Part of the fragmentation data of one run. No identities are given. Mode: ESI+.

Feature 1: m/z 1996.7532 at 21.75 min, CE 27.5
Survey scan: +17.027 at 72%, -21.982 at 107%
147.117/6
161.132/10
178.022/8
222.785/7
234.267/8
257.227/8
303.231/41
369.352/46
370.356/21
371.366/11
397.385/43
398.389/17
524.182/8
671.577/100
695.573/20
697.583/13
699.614/43
902.489/12
1428.864/11

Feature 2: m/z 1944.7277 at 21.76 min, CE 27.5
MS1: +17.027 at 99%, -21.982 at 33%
141.150/10
146.052/12
176.988/12
212.019/13
276.769/14
303.230/48
369.349/18
480.573/18
538.330/18
625.781/21
671.576/100
672.576/25
685.594/23
1071.281/21

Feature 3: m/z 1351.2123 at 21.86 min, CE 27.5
153.023/39
186.899/35
224.161/35
244.208/36
369.353/56
699.609/100
700.606/97
1079.590/46

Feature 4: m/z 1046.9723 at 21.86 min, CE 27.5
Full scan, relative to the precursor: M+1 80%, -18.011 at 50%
81.070/32
91.949/100
91.955/63
110.954/28
147.119/30
161.133/42
852.959/31

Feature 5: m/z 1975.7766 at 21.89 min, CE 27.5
147.117/7
161.133/6
243.212/4
305.246/36
369.353/54
370.356/14
371.359/7
673.592/100
674.595/24

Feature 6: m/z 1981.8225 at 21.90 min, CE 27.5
136.120/4
147.117/18
148.120/6
149.133/8
161.133/19
162.136/8
175.149/9
179.180/4
189.164/6
203.180/4
215.180/5
229.195/4
233.227/6
243.211/8
244.215/5
257.227/4
259.243/6
287.275/6
305.246/25
312.290/11
369.353/100
370.356/96
371.359/38
372.364/5
673.592/74
674.599/5
679.629/4
680.635/41

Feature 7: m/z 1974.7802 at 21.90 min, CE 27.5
147.117/18
148.120/5
149.134/6
161.133/17
162.136/5
175.149/9
176.152/3
189.164/5
203.180/6
215.180/5
217.195/4
229.195/4
233.227/4
243.212/7
244.215/6
247.242/3
257.228/4
258.231/4
259.242/7
260.246/3
273.258/4
287.275/4
305.246/29
369.353/100
370.356/86
371.359/30
372.364/7
673.592/89

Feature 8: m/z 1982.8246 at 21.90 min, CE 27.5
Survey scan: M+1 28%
147.117/7
161.133/9
175.148/3
243.211/4
305.246/39
306.249/3
312.290/17
369.353/47
370.356/21
371.358/8
673.591/100
674.595/25
680.635/46
681.635/10

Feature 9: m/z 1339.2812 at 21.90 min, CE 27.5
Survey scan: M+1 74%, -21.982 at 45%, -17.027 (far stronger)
147.117/13
149.132/11
175.150/11
184.060/9
312.290/71
313.292/24
369.352/27
462.994/12
561.528/9
680.635/89
681.640/100
1038.490/10

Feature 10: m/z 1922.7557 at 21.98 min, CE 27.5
147.117/3
161.133/4
279.230/11
305.246/39
306.248/4
369.353/21
370.356/11
371.360/5
647.575/25
648.576/7
673.591/100
674.595/26

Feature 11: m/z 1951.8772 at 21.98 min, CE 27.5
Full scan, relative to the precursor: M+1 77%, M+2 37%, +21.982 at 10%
135.117/7
147.117/11
149.133/5
161.133/11
175.149/5
189.164/3
203.180/4
215.180/5
233.227/4
243.211/7
257.227/3
259.243/3
287.274/3
305.246/9
306.249/4
369.353/100
370.356/15
673.592/15
674.595/18
675.599/6

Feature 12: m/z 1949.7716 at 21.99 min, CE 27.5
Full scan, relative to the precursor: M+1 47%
161.133/4
305.246/39
306.249/4
369.352/22
370.355/7
371.359/3
647.573/4
673.591/100
674.595/25

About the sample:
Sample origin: Mus musculus
Mass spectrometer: Thermo Q Exactive Orbitrap
Sample: treatment: vehicle; material: blood plasma; medium: high-fat diet; sample source: Plasma; diet: HFD; chromatography: Reversed phase; Thermo Acclaim C30 (150 x 2.1mm,3um)
Project: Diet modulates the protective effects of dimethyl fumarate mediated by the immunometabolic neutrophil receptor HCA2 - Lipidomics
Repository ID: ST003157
